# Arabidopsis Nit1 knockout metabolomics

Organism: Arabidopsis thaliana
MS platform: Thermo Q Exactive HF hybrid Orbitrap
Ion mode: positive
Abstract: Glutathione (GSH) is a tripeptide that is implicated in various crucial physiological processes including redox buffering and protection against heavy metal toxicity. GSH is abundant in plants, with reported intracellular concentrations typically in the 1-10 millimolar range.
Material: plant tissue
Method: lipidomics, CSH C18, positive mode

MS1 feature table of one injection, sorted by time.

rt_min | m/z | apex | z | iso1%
2.98 | 408.309 | 3.1e6 | 1 | 22
2.98 | 270.243 | 2.4e6 | 1 | 15
2.98 | 270.279 | 6.5e5 | - | -
2.98 | 227.212 | 6.0e5 | - | -
2.98 | 211.170 | 5.3e5 | - | -
2.99 | 310.311 | 7.5e5 | - | -
2.99 | 1154.004 | 3.3e6 | 3 | 194
2.99 | 810.529 | 1.9e6 | 1 | 48
2.99 | 1161.665 | 8.9e5 | 1 | 33
2.99 | 435.270 | 7.5e5 | 1 | 28
2.99 | 1161.999 | 7.4e5 | - | -
2.99 | 1162.333 | 6.6e5 | - | -
2.99 | 583.437 | 6.1e5 | - | -
2.99 | 970.610 | 5.6e5 | 1 | 61
3.00 | 345.300 | 3.9e6 | 1 | 22
3.00 | 975.566 | 1.5e6 | 1 | 52
3.00 | 991.561 | 1.3e6 | 1 | 54
3.00 | 711.576 | 1.1e6 | 1 | 39
3.00 | 611.467 | 5.4e5 | 1 | 49
3.01 | 801.477 | 3.2e6 | 1 | 47
3.01 | 362.327 | 3.1e6 | 1 | 19
3.01 | 796.520 | 1.8e6 | 1 | 47
3.01 | 986.606 | 1.1e6 | 1 | 65
3.01 | 792.519 | 1.1e6 | 1 | 49
3.01 | 327.290 | 9.6e5 | 1 | 18
3.01 | 284.295 | 7.7e5 | - | -
3.02 | 829.507 | 7.2e5 | 1 | 49
3.02 | 830.456 | 1.0e6 | 1 | 53
3.02 | 845.503 | 1.0e6 | 1 | 38
3.02 | 544.364 | 8.2e5 | 1 | 35
3.03 | 808.474 | 3.9e6 | 1 | 48
3.03 | 815.493 | 1.3e6 | 1 | 46
3.03 | 214.102 | 1.3e6 | - | -
3.04 | 973.550 | 1.0e6 | 1 | 56
3.04 | 214.074 | 5.3e5 | - | -
3.05 | 780.526 | 1.5e6 | 1 | 42
3.05 | 583.437 | 1.5e6 | 1 | 37
3.05 | 827.492 | 5.4e5 | - | -
3.05 | 748.476 | 5.5e5 | 1 | 51
3.07 | 600.417 | 2.6e6 | - | -
3.07 | 778.511 | 1.2e6 | 1 | 43
3.07 | 467.280 | 1.1e6 | 1 | 30
3.07 | 181.122 | 7.2e5 | - | -
3.07 | 150.353 | 5.5e5 | - | -
3.07 | 796.551 | 5.3e5 | 1 | 54
3.08 | 1076.901 | 2.5e6 | 3 | 227
3.08 | 311.237 | 2.5e6 | 1 | 28
3.08 | 236.074 | 8.6e5 | - | -
3.08 | 1084.228 | 6.3e5 | 3 | 129
3.09 | 1082.572 | 6.5e5 | 3 | 141
3.10 | 450.379 | 1.3e6 | 1 | 27
3.10 | 599.410 | 1.0e6 | - | -
3.11 | 455.335 | 3.9e6 | 1 | 27
3.11 | 379.263 | 1.7e6 | 1 | 26
3.11 | 363.269 | 6.8e5 | 1 | 27
3.11 | 584.420 | 3.0e6 | - | -
3.12 | 437.342 | 2.2e6 | 1 | 35
3.12 | 815.493 | 1.3e6 | 1 | 56
3.12 | 810.536 | 5.9e5 | 1 | 56
3.13 | 441.394 | 7.6e5 | - | -
3.13 | 490.284 | 5.3e5 | - | -
3.14 | 636.448 | 1.4e6 | 1 | 27
3.14 | 754.466 | 1.4e6 | - | -
3.14 | 567.420 | 1.3e6 | 1 | 45
3.14 | 641.403 | 1.2e6 | 1 | 36
3.15 | 481.368 | 1.8e6 | 1 | 37
3.15 | 479.252 | 1.8e6 | 1 | 21
3.15 | 655.419 | 9.1e5 | 1 | 30
3.15 | 788.543 | 7.2e5 | 1 | 45
3.16 | 819.597 | 3.8e6 | 1 | 50
3.16 | 778.510 | 2.7e6 | 1 | 48
3.16 | 811.497 | 1.6e6 | 1 | 56
3.16 | 489.280 | 1.5e6 | - | -
3.16 | 708.518 | 1.0e6 | - | -
3.16 | 650.463 | 1.0e6 | 1 | 41
3.16 | 405.319 | 6.1e5 | - | -
3.16 | 599.433 | 5.2e5 | - | -
3.16 | 600.417 | 4.2e6 | - | -
3.16 | 437.267 | 3.6e6 | 1 | 25
3.16 | 826.560 | 3.4e6 | 1 | 51
3.16 | 479.352 | 1.1e6 | - | -
3.16 | 485.361 | 1.0e6 | - | -
3.16 | 786.529 | 5.7e5 | 1 | 40
3.17 | 1149.006 | 1.3e6 | 3 | 114
3.17 | 463.379 | 5.7e5 | - | -
3.18 | 444.369 | 4.6e6 | 1 | 32
3.18 | 206.090 | 7.4e5 | - | -
3.18 | 826.521 | 1.8e6 | 1 | 51
3.18 | 844.498 | 5.7e5 | - | -
3.19 | 426.791 | 6.5e5 | 2 | 41
3.20 | 852.576 | 3.5e6 | 1 | 52
3.20 | 787.494 | 2.3e6 | 1 | 38
3.20 | 523.361 | 1.4e6 | 1 | 28
3.20 | 599.410 | 1.3e6 | - | -
3.20 | 822.566 | 1.3e6 | 1 | 57
3.20 | 359.316 | 9.9e5 | - | -
3.20 | 518.405 | 7.5e5 | 1 | 39
3.20 | 803.493 | 6.2e5 | - | -
3.21 | 828.494 | 3.0e6 | - | -
3.21 | 833.449 | 9.0e5 | 1 | 47
3.21 | 985.572 | 7.8e5 | - | -
3.21 | 385.311 | 6.8e5 | - | -
3.21 | 150.354 | 6.5e5 | - | -
3.21 | 407.367 | 6.4e5 | 1 | 42
3.21 | 855.431 | 6.0e5 | 1 | 44
3.22 | 796.549 | 4.1e6 | 1 | 45
3.22 | 666.471 | 2.8e6 | 1 | 42
3.22 | 310.311 | 2.7e6 | 1 | 21
3.22 | 301.141 | 2.6e6 | 1 | 19
3.22 | 413.267 | 1.7e6 | 1 | 24
3.22 | 436.342 | 1.2e6 | - | -
3.22 | 781.529 | 9.1e5 | - | -
3.22 | 688.454 | 8.9e5 | 1 | 49
3.22 | 722.477 | 7.1e5 | - | -
3.22 | 425.378 | 6.6e5 | 1 | 38
3.23 | 848.581 | 3.7e6 | 1 | 55
3.23 | 830.555 | 2.6e6 | 1 | 52
3.23 | 820.550 | 1.4e6 | 1 | 44
3.23 | 922.579 | 1.3e6 | 1 | 53
3.23 | 813.549 | 1.3e6 | 1 | 28
3.23 | 975.565 | 1.1e6 | 1 | 45
3.23 | 973.551 | 1.0e6 | 1 | 41
3.23 | 300.145 | 9.7e5 | - | -
3.23 | 478.390 | 9.3e5 | - | -
3.23 | 366.264 | 6.9e5 | 1 | 31
3.23 | 818.529 | 6.8e5 | 1 | 68
3.23 | 754.466 | 5.5e5 | 1 | 61
3.23 | 834.525 | 5.2e5 | 1 | 44
3.24 | 441.797 | 1.6e6 | 2 | 52
3.24 | 806.457 | 1.4e6 | 1 | 61
3.24 | 433.799 | 1.2e6 | 2 | 52
3.24 | 441.373 | 6.0e5 | - | -
3.24 | 410.778 | 5.7e5 | 2 | 76
3.24 | 181.122 | 1.7e6 | 1 | 12
3.24 | 527.337 | 1.5e6 | 1 | 30
3.24 | 190.620 | 7.9e5 | - | -
3.24 | 1071.903 | 6.9e5 | - | -
3.25 | 778.510 | 2.2e6 | 1 | 37
3.25 | 819.443 | 1.5e6 | 1 | 46
3.25 | 786.528 | 6.4e5 | - | -
3.26 | 829.508 | 3.6e6 | 1 | 59
3.26 | 812.544 | 3.4e6 | - | -
3.26 | 794.534 | 3.2e6 | 1 | 52
3.26 | 810.528 | 2.3e6 | 1 | 45
3.26 | 847.519 | 1.4e6 | 1 | 49
3.26 | 842.562 | 1.1e6 | - | -
3.26 | 850.588 | 7.7e5 | - | -
3.26 | 814.484 | 7.6e5 | - | -
3.26 | 549.319 | 7.3e5 | 1 | 30
3.26 | 298.311 | 5.6e5 | - | -
3.27 | 600.417 | 4.5e6 | - | -
3.27 | 489.313 | 1.7e6 | 1 | 29
3.27 | 365.324 | 1.1e6 | - | -
3.27 | 495.380 | 7.6e5 | - | -
3.27 | 822.525 | 7.0e5 | 1 | 76
3.27 | 506.339 | 5.3e5 | - | -
3.27 | 267.268 | 4.9e6 | 1 | 18
3.27 | 397.272 | 4.8e6 | 1 | 24
3.27 | 557.443 | 1.3e6 | 2 | 98
3.27 | 285.279 | 1.2e6 | - | -
3.27 | 249.258 | 6.9e5 | - | -
3.27 | 413.341 | 6.5e5 | - | -
3.27 | 791.554 | 6.0e5 | 1 | 32
3.27 | 723.632 | 5.9e5 | 1 | 26
3.27 | 755.508 | 5.6e5 | 1 | 22
3.28 | 611.467 | 5.2e6 | 1 | 39
3.28 | 808.558 | 4.5e6 | 1 | 56
3.28 | 780.525 | 3.2e6 | 1 | 45
3.28 | 773.520 | 3.0e6 | 1 | 38
3.28 | 682.467 | 2.0e6 | 1 | 43
3.28 | 772.512 | 1.4e6 | - | -
3.28 | 736.597 | 7.6e5 | 2 | 110
3.29 | 806.535 | 5.6e6 | 1 | 47
3.29 | 589.410 | 2.5e6 | 1 | 42
3.29 | 776.508 | 1.9e6 | 1 | 44
3.29 | 629.403 | 1.3e6 | 1 | 31
3.29 | 140.068 | 1.1e6 | - | -
3.29 | 420.773 | 6.1e5 | - | -
3.29 | 421.275 | 5.7e5 | - | -
3.29 | 736.492 | 4.3e6 | 1 | 49
3.29 | 790.559 | 1.3e6 | - | -
3.29 | 758.473 | 1.1e6 | 1 | 70
3.29 | 744.518 | 8.8e5 | - | -
3.29 | 420.290 | 7.2e5 | - | -
3.29 | 801.578 | 6.4e5 | - | -
3.29 | 335.258 | 6.3e5 | - | -
3.29 | 412.776 | 6.0e5 | - | -
3.30 | 567.420 | 2.1e6 | 1 | 39
3.30 | 798.566 | 1.6e6 | 1 | 57
3.30 | 856.571 | 9.8e5 | 1 | 45
3.30 | 787.496 | 8.6e5 | - | -
3.30 | 627.463 | 6.5e5 | 1 | 46
3.30 | 449.286 | 6.3e5 | 1 | 31
3.31 | 262.253 | 1.0e6 | - | -
3.31 | 336.326 | 9.2e5 | 1 | 24
3.31 | 817.472 | 1.5e6 | 1 | 56
3.31 | 819.442 | 9.0e5 | 1 | 52
3.32 | 205.086 | 5.4e6 | - | -
3.32 | 324.217 | 2.3e6 | - | -
3.33 | 441.797 | 9.0e5 | 2 | 60
